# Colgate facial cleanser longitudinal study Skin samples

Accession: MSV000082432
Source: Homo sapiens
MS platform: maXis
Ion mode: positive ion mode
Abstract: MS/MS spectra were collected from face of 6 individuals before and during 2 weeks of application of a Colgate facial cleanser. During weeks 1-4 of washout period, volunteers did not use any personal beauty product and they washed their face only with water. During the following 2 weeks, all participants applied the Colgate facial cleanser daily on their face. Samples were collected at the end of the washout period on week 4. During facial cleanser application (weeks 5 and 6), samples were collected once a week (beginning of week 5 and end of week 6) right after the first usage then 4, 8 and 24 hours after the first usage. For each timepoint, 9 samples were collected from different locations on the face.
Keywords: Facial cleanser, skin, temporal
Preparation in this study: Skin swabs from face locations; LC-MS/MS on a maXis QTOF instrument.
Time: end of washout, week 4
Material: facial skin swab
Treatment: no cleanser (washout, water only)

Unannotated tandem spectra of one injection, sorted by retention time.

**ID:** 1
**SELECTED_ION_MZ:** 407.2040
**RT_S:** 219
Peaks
407.210 999; 405.246 155; 405.215 270;
389.188 89; 384.092 91; 345.154 81;
293.148 97; 283.188 105; 251.130 600;
233.114 82; 205.089 91; 167.071 115;
119.056 99; 89.064 87
//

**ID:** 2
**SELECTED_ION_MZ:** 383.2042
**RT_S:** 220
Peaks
383.209 999; 381.193 850; 367.268 166;
339.205 163; 314.187 183; 302.128 169;
247.157 236; 241.121 163; 228.125 262;
193.087 180; 181.050 166; 179.101 175;
165.093 205; 157.070 217
//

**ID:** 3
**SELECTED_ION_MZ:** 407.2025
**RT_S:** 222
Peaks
407.199 999; 405.274 93; 405.216 75;
405.183 73; 293.135 128; 289.180 71;
283.153 59; 252.122 143; 251.125 250;
233.112 124; 205.092 58; 124.116 56;
118.048 163; 95.083 54
//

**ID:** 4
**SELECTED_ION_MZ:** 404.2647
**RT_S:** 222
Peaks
404.264 999; 367.200 204; 311.221 179;
293.208 137; 251.121 271; 249.107 139;
249.088 179; 245.144 135; 225.146 137;
218.137 200; 163.068 167; 120.049 144;
118.051 312; 107.088 171
//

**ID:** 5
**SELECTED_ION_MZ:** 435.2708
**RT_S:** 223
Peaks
435.267 999; 433.264 255; 433.214 299;
419.281 156; 417.280 104; 398.245 188;
286.140 133; 237.208 106; 211.127 144;
181.051 192; 161.093 106; 155.081 118;
136.044 121; 110.108 127
//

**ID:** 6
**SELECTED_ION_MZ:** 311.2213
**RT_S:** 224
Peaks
309.241 669; 309.176 742; 294.242 443;
293.197 808; 293.152 521; 275.198 486;
229.082 478; 212.179 395; 211.177 999;
211.150 625; 169.096 426; 167.080 439;
143.116 812; 127.083 443
//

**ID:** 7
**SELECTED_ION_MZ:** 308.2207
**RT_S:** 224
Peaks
290.199 999; 250.155 312; 240.115 430;
237.166 352; 232.077 435; 211.173 374;
183.092 469; 179.120 346; 175.122 407;
172.115 324; 162.052 324; 151.070 324;
141.088 329; 139.114 368
//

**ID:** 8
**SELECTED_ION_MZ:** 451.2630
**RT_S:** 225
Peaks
451.267 999; 449.255 269; 449.214 132;
433.283 56; 433.207 59; 432.223 61;
335.219 60; 335.180 80; 279.115 67;
261.127 146; 245.139 70; 227.139 60;
187.093 88; 177.114 67
//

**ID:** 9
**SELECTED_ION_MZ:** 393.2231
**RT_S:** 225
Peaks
393.229 999; 391.209 342; 391.164 120;
335.195 104; 331.209 100; 304.193 83;
245.142 98; 240.127 80; 231.165 83;
205.083 90; 181.059 79; 177.052 139;
167.105 80; 165.088 84
//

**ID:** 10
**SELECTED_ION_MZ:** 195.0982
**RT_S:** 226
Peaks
195.102 999; 192.049 120
//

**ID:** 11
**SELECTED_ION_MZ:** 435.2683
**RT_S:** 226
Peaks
433.237 999; 419.227 230; 417.265 263;
417.214 352; 416.260 248; 375.218 292;
265.097 322; 263.141 219; 195.093 234;
193.087 222; 174.119 210; 141.084 210;
127.078 257; 125.094 236
//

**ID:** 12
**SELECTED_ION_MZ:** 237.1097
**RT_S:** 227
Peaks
237.112 999; 219.150 45; 210.142 82;
202.120 66; 197.009 66; 191.159 73;
181.121 71; 178.925 69; 153.040 57;
149.095 98; 109.073 55; 95.088 101
//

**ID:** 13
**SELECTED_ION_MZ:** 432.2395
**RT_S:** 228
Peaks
415.228 808; 304.122 999; 293.206 988;
263.107 988; 258.143 946; 249.074 893;
243.126 893; 240.100 988; 219.023 808;
213.122 904; 208.138 786; 185.085 818;
99.044 957; 75.055 839
//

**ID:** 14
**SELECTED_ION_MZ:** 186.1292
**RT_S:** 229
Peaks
182.130 59; 181.123 246; 180.988 202;
169.123 460; 167.103 119; 163.115 999;
149.129 198; 137.112 67; 134.996 262;
131.091 194; 127.092 626; 124.086 75;
113.028 178
//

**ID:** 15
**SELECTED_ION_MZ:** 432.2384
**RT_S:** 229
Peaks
432.244 999; 414.227 215; 394.297 151;
304.127 192; 293.223 158; 279.141 166;
267.094 162; 247.120 155; 243.126 381;
240.106 230; 210.952 170; 209.070 177;
170.099 170; 163.041 177
//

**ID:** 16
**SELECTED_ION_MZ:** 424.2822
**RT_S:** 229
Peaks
424.283 999; 422.217 245; 408.238 124;
350.205 131; 333.263 112; 291.097 110;
241.012 116; 238.117 121; 222.173 129;
181.052 127; 175.097 150; 165.101 107;
123.040 200; 97.066 144
//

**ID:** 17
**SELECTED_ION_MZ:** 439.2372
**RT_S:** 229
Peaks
437.290 999; 421.267 124; 419.272 272;
387.256 132; 313.240 150; 289.209 132;
266.125 132; 247.132 122; 217.145 152;
215.102 152; 166.110 148; 157.072 122;
150.059 161; 83.049 122
//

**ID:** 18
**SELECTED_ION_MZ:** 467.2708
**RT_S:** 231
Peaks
467.270 999; 465.252 182; 367.209 40;
309.137 37; 289.142 37; 285.068 62;
251.130 82; 225.106 36; 211.138 62;
193.121 61; 187.139 55; 139.047 42;
125.092 40; 119.083 36
//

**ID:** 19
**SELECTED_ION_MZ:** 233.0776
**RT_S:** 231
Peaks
233.081 999; 222.181 68; 217.100 76;
199.230 15; 199.133 66; 197.033 62;
192.137 93; 189.090 32; 187.133 112;
187.096 96; 135.116 44; 134.044 26;
99.042 154
//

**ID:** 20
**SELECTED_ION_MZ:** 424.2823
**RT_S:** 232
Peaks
424.282 999; 422.221 154; 388.211 110;
369.214 110; 365.206 104; 309.168 134;
283.150 108; 225.116 142; 213.114 130;
211.091 108; 209.076 232; 142.090 121;
123.076 102; 109.062 104
//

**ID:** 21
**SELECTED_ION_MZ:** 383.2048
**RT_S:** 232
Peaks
383.208 999; 381.237 271; 381.182 277;
365.260 216; 365.186 205; 322.203 290;
305.171 257; 225.107 269; 213.104 213;
183.099 371; 166.063 274; 153.055 451;
124.050 227; 96.091 224
//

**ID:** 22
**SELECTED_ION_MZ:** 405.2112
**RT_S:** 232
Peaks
403.249 718; 403.203 476; 388.195 484;
387.199 881; 385.216 359; 309.223 312;
245.142 999; 227.130 636; 223.073 371;
217.105 441; 213.113 363; 167.070 332;
153.085 359; 127.078 343
//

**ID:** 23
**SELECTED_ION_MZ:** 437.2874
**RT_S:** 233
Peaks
437.285 999; 435.272 188; 435.234 209;
419.268 46; 417.270 39; 375.177 28;
359.218 28; 263.169 30; 261.103 32;
233.080 38; 189.081 27; 171.109 28;
125.089 28; 95.086 28
//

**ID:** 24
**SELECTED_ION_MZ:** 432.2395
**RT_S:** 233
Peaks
432.242 999; 415.241 181; 414.235 199;
379.281 84; 368.230 111; 304.115 122;
293.207 202; 277.221 77; 276.122 77;
268.106 85; 259.119 87; 241.107 80;
240.104 259; 189.106 87
//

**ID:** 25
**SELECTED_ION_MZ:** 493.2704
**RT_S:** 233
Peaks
491.282 999; 475.258 402; 319.146 271;
305.169 377; 291.159 431; 285.061 287;
267.161 380; 251.156 303; 195.107 466;
185.128 278; 171.100 290; 167.062 290;
138.060 268; 110.066 281
//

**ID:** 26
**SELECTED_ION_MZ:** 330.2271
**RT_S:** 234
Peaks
313.165 458; 312.206 445; 300.104 470;
295.201 999; 294.246 477; 287.085 406;
277.116 406; 269.151 406; 244.217 470;
184.076 438; 149.123 490; 149.060 754;
118.090 561; 109.101 483
//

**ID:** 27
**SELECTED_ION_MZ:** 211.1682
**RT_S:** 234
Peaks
211.172 999; 194.114 186; 193.164 918;
178.062 184; 176.146 186; 175.150 667;
149.060 223; 140.072 167; 136.124 207;
135.123 223; 123.114 274; 107.084 186;
100.048 163; 95.084 297
//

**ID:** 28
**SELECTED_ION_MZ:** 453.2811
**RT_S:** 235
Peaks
451.259 999; 436.297 99; 418.232 101;
377.225 99; 355.120 118; 335.201 120;
287.204 104; 278.169 93; 251.154 361;
251.119 125; 223.096 105; 210.115 242;
156.071 90; 125.091 95
//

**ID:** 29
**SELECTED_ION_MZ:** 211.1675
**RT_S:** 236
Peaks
211.166 514; 194.170 227; 193.165 409;
176.145 165; 175.148 999; 153.086 232;
149.057 277; 147.080 227; 135.113 746;
123.113 160; 119.085 160; 99.044 272;
95.048 155; 93.067 306
//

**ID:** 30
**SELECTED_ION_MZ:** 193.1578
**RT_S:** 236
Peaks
193.160 999; 176.144 131; 175.147 294;
174.903 82; 164.978 44; 161.061 245;
148.973 114; 137.101 173; 135.113 465;
133.104 291; 119.080 137; 109.959 165;
107.082 97
//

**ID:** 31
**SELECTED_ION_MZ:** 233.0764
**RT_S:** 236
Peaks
215.095 999; 201.055 999; 191.115 965;
183.007 620; 173.948 310; 173.127 844;
161.097 551
//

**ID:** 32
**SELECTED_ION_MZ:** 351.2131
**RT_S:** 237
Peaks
351.208 999; 349.195 302; 333.212 90;
314.281 46; 268.057 49; 267.008 44;
263.111 55; 251.132 52; 238.122 49;
212.174 49; 183.099 53; 105.071 56;
95.088 51; 95.064 58
//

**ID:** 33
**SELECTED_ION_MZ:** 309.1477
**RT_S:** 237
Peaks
309.151 999; 307.195 475; 293.210 408;
291.198 629; 290.091 370; 273.195 516;
209.151 333; 197.131 333; 175.069 333;
165.088 383; 155.106 545; 129.009 375;
99.081 350; 97.100 420
//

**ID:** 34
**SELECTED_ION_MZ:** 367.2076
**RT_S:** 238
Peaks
365.193 479; 365.139 220; 351.258 999;
347.230 225; 309.236 225; 277.214 870;
266.088 245; 239.107 183; 221.148 467;
191.111 191; 185.134 189; 183.097 186;
117.092 234; 111.077 208
//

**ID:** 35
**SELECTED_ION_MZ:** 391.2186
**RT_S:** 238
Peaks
389.268 482; 389.190 690; 389.140 733;
385.250 525; 375.241 482; 375.206 999;
251.094 561; 245.186 568; 209.120 640;
199.108 539; 197.010 654; 185.050 554;
179.142 546; 173.116 510
//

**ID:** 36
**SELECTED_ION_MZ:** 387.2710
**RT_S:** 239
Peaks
369.255 999; 351.254 618; 351.223 415;
340.129 281; 337.098 326; 335.219 295;
296.227 302; 293.226 292; 268.121 460;
165.129 343; 163.072 350; 162.069 371;
126.098 278; 99.076 313
//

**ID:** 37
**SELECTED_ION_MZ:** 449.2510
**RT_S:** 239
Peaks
449.257 999; 447.328 114; 447.268 140;
447.228 245; 433.268 166; 393.233 142;
335.184 117; 289.159 91; 285.173 83;
285.119 84; 277.163 86; 239.134 95;
211.136 104; 195.099 106
//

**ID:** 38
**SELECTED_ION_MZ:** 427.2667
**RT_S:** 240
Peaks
427.264 999; 425.288 171; 425.253 200;
425.209 94; 411.275 104; 389.231 81;
193.117 81; 167.065 72; 165.090 84;
149.092 71; 121.098 77; 111.084 93;
99.082 81; 95.052 72
//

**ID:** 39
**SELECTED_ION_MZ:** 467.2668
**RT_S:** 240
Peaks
467.268 999; 465.255 320; 449.264 88;
447.255 129; 431.260 139; 309.171 72;
293.137 72; 265.143 109; 252.135 113;
251.127 612; 245.138 79; 165.095 82;
162.067 74; 139.048 122
//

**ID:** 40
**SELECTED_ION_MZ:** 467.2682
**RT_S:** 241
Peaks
467.269 999; 465.251 217; 465.204 35;
450.263 60; 449.268 127; 431.259 34;
431.221 39; 351.184 45; 252.138 37;
251.124 179; 233.113 37; 211.132 46;
139.048 88; 121.038 59
//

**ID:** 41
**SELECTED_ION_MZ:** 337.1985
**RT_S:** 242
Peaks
337.198 999; 335.221 240; 335.180 128;
319.182 74; 313.216 68; 307.095 70;
276.163 55; 257.173 63; 254.163 71;
235.138 55; 234.065 65; 163.036 76;
125.093 70; 81.068 82
//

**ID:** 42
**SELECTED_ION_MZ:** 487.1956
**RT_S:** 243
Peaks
485.215 47; 387.214 35; 326.141 293;
325.144 999; 299.168 52; 289.142 36;
261.109 142; 249.144 50; 244.162 46;
207.068 37; 178.065 90; 177.052 94;
157.066 41; 133.025 49
//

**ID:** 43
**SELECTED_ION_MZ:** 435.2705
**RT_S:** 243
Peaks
435.270 999; 433.261 92; 433.221 121;
417.264 68; 401.214 74; 291.191 42;
261.111 40; 245.135 77; 232.120 41;
231.126 88; 227.134 43; 191.065 71;
187.108 38; 177.169 39
//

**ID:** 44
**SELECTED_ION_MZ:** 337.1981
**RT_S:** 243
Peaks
337.197 999; 335.207 89; 319.194 107;
319.164 85; 281.151 81; 263.157 82;
233.150 76; 209.050 85; 203.150 72;
201.105 76; 159.070 89; 151.079 91;
125.102 111; 109.065 202
//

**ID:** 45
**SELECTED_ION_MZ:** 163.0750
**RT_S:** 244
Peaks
163.073 999; 131.049 79; 121.969 73;
105.033 664
//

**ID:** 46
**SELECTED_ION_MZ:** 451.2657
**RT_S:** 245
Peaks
449.248 999; 448.286 220; 431.231 153;
406.302 114; 393.213 137; 379.283 100;
336.172 259; 335.178 612; 293.160 123;
267.115 156; 251.117 224; 209.072 319;
156.075 188; 134.107 102
//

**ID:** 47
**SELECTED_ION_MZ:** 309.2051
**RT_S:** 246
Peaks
307.185 999; 293.207 807; 291.186 574;
275.193 874; 257.160 549; 251.160 441;
237.226 491; 234.148 458; 211.140 749;
209.152 433; 191.153 533; 177.131 549;
155.107 599; 99.043 674
//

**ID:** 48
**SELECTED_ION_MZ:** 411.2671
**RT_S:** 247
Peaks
411.266 272; 409.246 999; 393.246 288;
349.195 477; 311.211 563; 235.095 266;
211.097 288; 209.153 653; 205.123 506;
203.145 288; 174.147 263; 162.069 304;
151.112 355; 147.047 310
//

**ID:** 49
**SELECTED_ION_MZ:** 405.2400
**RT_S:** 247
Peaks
389.241 74; 388.238 421; 387.232 999;
370.219 97; 369.222 379; 313.194 133;
246.136 244; 245.135 842; 227.124 198;
218.143 76; 217.139 919; 189.109 328;
171.097 125; 125.093 262
//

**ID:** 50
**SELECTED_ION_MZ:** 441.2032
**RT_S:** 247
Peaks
441.206 999; 439.236 179; 439.187 138;
423.197 122; 422.232 113; 413.139 120;
263.081 117; 251.197 112; 223.136 134;
183.114 125; 176.153 131; 162.065 117;
135.076 131; 123.041 196
//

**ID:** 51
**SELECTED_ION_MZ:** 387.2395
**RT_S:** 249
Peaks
385.212 999; 385.151 702; 369.269 608;
368.147 514; 367.155 463; 315.168 550;
285.071 768; 285.053 797; 281.117 492;
267.081 572; 245.128 521; 227.130 572;
189.115 739; 125.094 470
//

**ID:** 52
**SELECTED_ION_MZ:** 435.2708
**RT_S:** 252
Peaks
435.273 999; 433.275 63; 417.262 118;
291.187 47; 181.052 53; 179.100 63;
177.133 52; 173.122 77; 167.076 49;
151.079 77; 149.050 47; 139.082 55;
135.082 46; 112.045 54
//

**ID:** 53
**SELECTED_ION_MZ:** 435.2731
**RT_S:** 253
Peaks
433.278 946; 433.240 999; 293.213 400;
261.157 394; 233.148 463; 210.090 400;
203.067 400; 197.029 415; 182.062 520;
174.093 431; 169.099 400; 167.146 394;
163.072 410; 110.098 447
//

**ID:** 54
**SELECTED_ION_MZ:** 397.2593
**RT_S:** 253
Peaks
397.263 999; 395.249 109; 395.203 54;
297.196 53; 277.228 52; 257.227 56;
245.113 66; 211.139 54; 209.127 61;
190.054 50; 175.038 105; 159.094 50;
145.103 62; 127.076 58
//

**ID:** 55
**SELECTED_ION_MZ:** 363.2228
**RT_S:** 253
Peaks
347.201 259; 346.214 241; 345.217 999;
343.190 224; 316.192 200; 305.218 221;
272.174 244; 271.172 555; 265.140 331;
189.163 253; 167.069 746; 130.091 197;
111.083 253; 108.089 238
//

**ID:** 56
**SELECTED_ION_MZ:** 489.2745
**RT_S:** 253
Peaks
489.277 586; 487.271 286; 471.295 485;
454.287 442; 454.254 282; 433.288 460;
373.294 279; 301.170 670; 283.160 999;
272.111 308; 227.131 612; 218.125 286;
191.076 282; 128.090 340
//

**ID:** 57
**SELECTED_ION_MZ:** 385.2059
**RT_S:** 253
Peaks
385.202 999; 367.237 328; 365.242 483;
327.118 248; 281.114 284; 256.149 348;
255.082 272; 239.077 324; 237.110 260;
228.130 404; 202.087 288; 199.068 300;
173.089 256; 153.086 260
//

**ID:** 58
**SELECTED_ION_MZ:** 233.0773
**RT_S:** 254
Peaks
233.075 999; 216.085 153; 187.065 187;
175.111 88; 149.102 187
//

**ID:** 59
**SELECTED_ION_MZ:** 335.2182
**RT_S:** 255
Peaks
335.218 999; 317.202 137; 317.106 154;
299.203 126; 291.197 126; 259.043 143;
247.129 128; 241.166 137; 234.953 130;
199.119 135; 176.065 141; 167.071 172;
122.040 174; 107.047 123
//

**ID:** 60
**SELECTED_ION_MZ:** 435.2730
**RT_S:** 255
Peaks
435.269 999; 433.256 298; 433.221 144;
419.245 102; 417.263 179; 347.190 91;
261.107 91; 226.075 169; 208.076 199;
205.120 151; 191.071 198; 181.051 240;
167.066 91; 162.065 84
//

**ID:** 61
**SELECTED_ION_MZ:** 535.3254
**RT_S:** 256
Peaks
535.318 999; 533.313 368; 533.280 287;
519.318 188; 517.320 96; 419.241 235;
379.194 113; 309.170 196; 293.172 107;
293.128 90; 265.152 103; 251.123 109;
249.147 90; 203.113 92
//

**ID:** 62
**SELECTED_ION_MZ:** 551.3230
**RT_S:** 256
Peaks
549.361 412; 549.298 999; 549.257 677;
393.246 454; 384.252 535; 349.186 436;
343.132 454; 335.162 417; 306.199 488;
257.142 412; 225.105 369; 184.058 497;
153.061 383; 149.057 379
//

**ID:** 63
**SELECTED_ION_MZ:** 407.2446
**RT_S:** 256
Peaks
405.232 570; 297.118 270; 291.155 287;
246.194 376; 235.100 301; 210.087 314;
177.099 292; 177.056 327; 171.144 292;
167.073 310; 139.045 331; 125.098 999;
124.049 270; 121.039 398
//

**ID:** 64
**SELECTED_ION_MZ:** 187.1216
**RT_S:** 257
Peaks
169.121 886; 165.120 854; 127.091 741;
107.049 999
//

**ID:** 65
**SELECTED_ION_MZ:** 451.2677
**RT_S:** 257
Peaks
451.269 752; 449.248 274; 433.278 90;
416.242 183; 415.233 965; 397.212 95;
246.147 109; 245.138 999; 233.079 90;
228.122 80; 227.128 856; 189.113 225;
171.104 214; 125.095 111
//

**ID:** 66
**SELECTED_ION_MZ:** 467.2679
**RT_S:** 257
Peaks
467.267 999; 465.256 875; 377.250 204;
349.165 219; 307.136 254; 275.104 192;
251.165 254; 251.130 391; 238.114 197;
207.094 202; 191.069 189; 164.041 197;
143.101 217; 99.047 247
//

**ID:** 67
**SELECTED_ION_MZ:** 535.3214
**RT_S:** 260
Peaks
535.320 999; 533.296 456; 518.321 96;
464.275 76; 377.213 78; 336.182 119;
317.170 82; 255.169 80; 251.122 145;
249.145 87; 235.131 137; 209.112 99;
181.051 101; 103.047 87
//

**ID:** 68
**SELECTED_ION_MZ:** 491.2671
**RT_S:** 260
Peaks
491.264 999; 489.284 265; 489.237 221;
377.216 138; 335.180 310; 323.118 201;
289.159 196; 267.151 146; 261.110 135;
252.131 246; 250.174 127; 249.110 143;
133.104 143; 123.082 125
//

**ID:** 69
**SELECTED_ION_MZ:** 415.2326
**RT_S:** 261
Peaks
415.232 999; 398.246 163; 397.266 118;
397.225 207; 396.127 111; 378.240 128;
273.128 116; 227.126 362; 207.164 116;
191.068 237; 189.117 269; 181.048 116;
97.106 176; 85.064 121
//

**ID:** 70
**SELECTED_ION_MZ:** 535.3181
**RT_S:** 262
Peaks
535.319 999; 533.305 351; 517.311 103;
419.243 82; 351.210 83; 333.202 81;
309.174 70; 299.165 106; 293.170 70;
291.151 106; 267.152 73; 259.144 75;
207.098 75; 177.054 86
//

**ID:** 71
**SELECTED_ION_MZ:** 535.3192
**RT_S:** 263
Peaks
535.317 999; 533.310 334; 533.267 313;
532.295 147; 517.297 119; 477.266 73;
335.189 69; 319.174 119; 309.165 91;
245.143 95; 195.093 71; 177.058 78;
162.101 64; 137.063 73
//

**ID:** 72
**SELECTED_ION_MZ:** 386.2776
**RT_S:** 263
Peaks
386.275 999; 367.242 231; 348.216 207;
276.089 177; 241.189 209; 224.081 183;
211.131 159; 208.105 194; 193.131 183;
182.082 157; 167.069 159; 163.111 218;
149.097 155; 111.057 159
//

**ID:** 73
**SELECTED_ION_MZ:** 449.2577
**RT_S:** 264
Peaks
449.255 999; 447.252 281; 447.194 200;
424.672 113; 401.211 131; 342.217 102;
335.182 159; 309.161 175; 300.158 109;
277.137 107; 266.180 105; 253.091 107;
249.107 165; 212.130 149
//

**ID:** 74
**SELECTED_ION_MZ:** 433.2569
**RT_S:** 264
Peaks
433.256 999; 417.267 148; 415.280 190;
353.199 130; 309.165 114; 296.157 118;
263.160 122; 248.105 131; 234.116 131;
217.087 122; 168.065 118; 165.072 149;
125.099 128; 118.049 266
//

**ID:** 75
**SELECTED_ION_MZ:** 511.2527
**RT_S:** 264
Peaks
511.250 999; 509.301 390; 509.270 408;
509.234 331; 508.329 239; 508.283 322;
477.286 296; 340.172 234; 298.055 230;
277.198 219; 269.156 293; 245.127 222;
143.103 228; 101.061 245
//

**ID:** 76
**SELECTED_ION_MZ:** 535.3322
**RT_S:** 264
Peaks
533.301 999; 533.216 143; 519.315 184;
517.326 218; 433.252 141; 363.210 193;
355.259 141; 335.192 141; 309.159 155;
292.166 152; 253.141 133; 233.085 148;
176.086 133; 97.063 140
//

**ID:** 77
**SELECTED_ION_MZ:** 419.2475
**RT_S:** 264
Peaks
419.247 999; 417.259 364; 417.221 276;
401.269 249; 401.245 190; 401.221 197;
364.166 185; 317.124 210; 297.088 176;
259.064 176; 249.128 176; 244.202 194;
192.084 188; 191.073 242
//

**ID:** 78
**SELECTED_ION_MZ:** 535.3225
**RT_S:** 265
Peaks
535.320 999; 533.326 837; 533.289 308;
331.164 145; 309.167 262; 307.161 137;
261.117 142; 249.152 145; 249.125 150;
237.117 140; 227.142 139; 192.119 137;
180.092 150; 125.100 245
//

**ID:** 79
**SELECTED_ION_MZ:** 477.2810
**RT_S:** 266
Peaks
477.283 999; 475.264 311; 459.289 84;
443.253 94; 419.248 86; 338.172 73;
316.119 74; 275.207 73; 273.176 79;
267.158 97; 227.122 84; 223.186 73;
123.042 72; 97.067 112
//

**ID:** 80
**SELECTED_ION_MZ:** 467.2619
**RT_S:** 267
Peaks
465.347 189; 465.263 999; 448.220 159;
377.236 142; 309.204 159; 265.146 153;
251.122 142; 227.140 240; 209.131 142;
180.081 151; 142.136 145; 135.080 204;
99.043 162; 93.069 138
//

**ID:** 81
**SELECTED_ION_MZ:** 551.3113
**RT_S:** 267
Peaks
551.311 958; 549.380 663; 549.310 999;
549.257 496; 405.245 291; 359.155 307;
335.199 669; 308.222 375; 290.217 448;
225.116 295; 192.145 279; 181.063 307;
175.075 314; 151.102 327
//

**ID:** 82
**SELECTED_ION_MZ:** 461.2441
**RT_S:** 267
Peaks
461.241 999; 459.257 976; 434.267 431;
381.224 426; 347.225 613; 295.155 414;
217.080 727; 211.129 698; 173.104 409;
170.117 409; 160.082 477; 143.107 710;
137.058 789; 125.096 414
//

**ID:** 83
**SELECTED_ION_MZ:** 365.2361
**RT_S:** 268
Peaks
365.235 275; 363.216 96; 363.170 72;
349.218 78; 348.229 213; 347.218 999;
346.252 59; 291.193 102; 275.195 70;
274.183 207; 273.183 719; 245.181 80;
95.080 56; 95.049 99
//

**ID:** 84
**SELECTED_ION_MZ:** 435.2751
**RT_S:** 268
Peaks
433.254 876; 433.198 132; 399.154 129;
323.161 179; 301.108 132; 289.228 177;
255.230 999; 237.216 127; 236.101 134;
209.085 136; 187.102 127; 135.114 168;
111.082 127; 109.064 164
//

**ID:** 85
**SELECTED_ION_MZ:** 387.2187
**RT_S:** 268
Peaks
387.215 999; 371.237 87; 351.262 89;
289.196 129; 283.167 106; 239.065 104;
235.096 112; 233.084 101; 217.140 107;
181.051 89; 175.075 103; 163.053 84;
150.099 106; 135.080 160
//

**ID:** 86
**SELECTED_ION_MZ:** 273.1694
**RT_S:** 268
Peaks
273.169 999; 271.166 326; 255.148 285;
255.115 193; 227.123 702; 209.116 154;
191.102 304; 189.168 157; 147.116 174;
119.083 186; 118.059 205; 109.103 169;
103.052 181; 95.081 171
//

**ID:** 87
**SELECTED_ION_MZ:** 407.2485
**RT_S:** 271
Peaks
407.251 999; 405.264 56; 405.225 112;
389.248 69; 341.692 41; 251.199 35;
225.170 34; 149.091 38; 139.048 105;
121.105 38; 111.042 41; 101.058 81;
96.089 38; 91.051 39
//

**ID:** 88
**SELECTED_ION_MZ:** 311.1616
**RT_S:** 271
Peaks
311.166 999; 309.199 123; 295.225 398;
295.194 134; 293.198 223; 291.191 298;
275.198 225; 251.170 121; 211.244 110;
169.122 112; 163.120 145; 161.128 102;
148.116 102; 123.101 120
//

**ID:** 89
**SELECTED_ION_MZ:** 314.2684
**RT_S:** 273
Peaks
296.240 220; 295.239 411; 284.222 180;
279.257 292; 279.242 246; 278.252 964;
276.231 307; 248.250 203; 209.113 180;
171.081 272; 149.061 999; 141.131 226;
123.044 200; 105.037 313
//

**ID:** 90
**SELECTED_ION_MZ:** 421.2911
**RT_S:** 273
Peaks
419.267 999; 419.219 654; 403.274 294;
403.208 213; 402.229 180; 359.157 174;
321.146 228; 215.016 174; 212.041 201;
211.088 222; 203.132 174; 166.062 276;
161.101 210; 95.041 189
//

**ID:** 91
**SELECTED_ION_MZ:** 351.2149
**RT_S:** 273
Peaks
351.219 999; 349.205 369; 307.214 106;
301.090 120; 254.206 158; 233.043 105;
209.153 93; 209.113 115; 198.117 98;
165.105 126; 163.070 106; 161.096 111;
149.103 168; 113.095 111
//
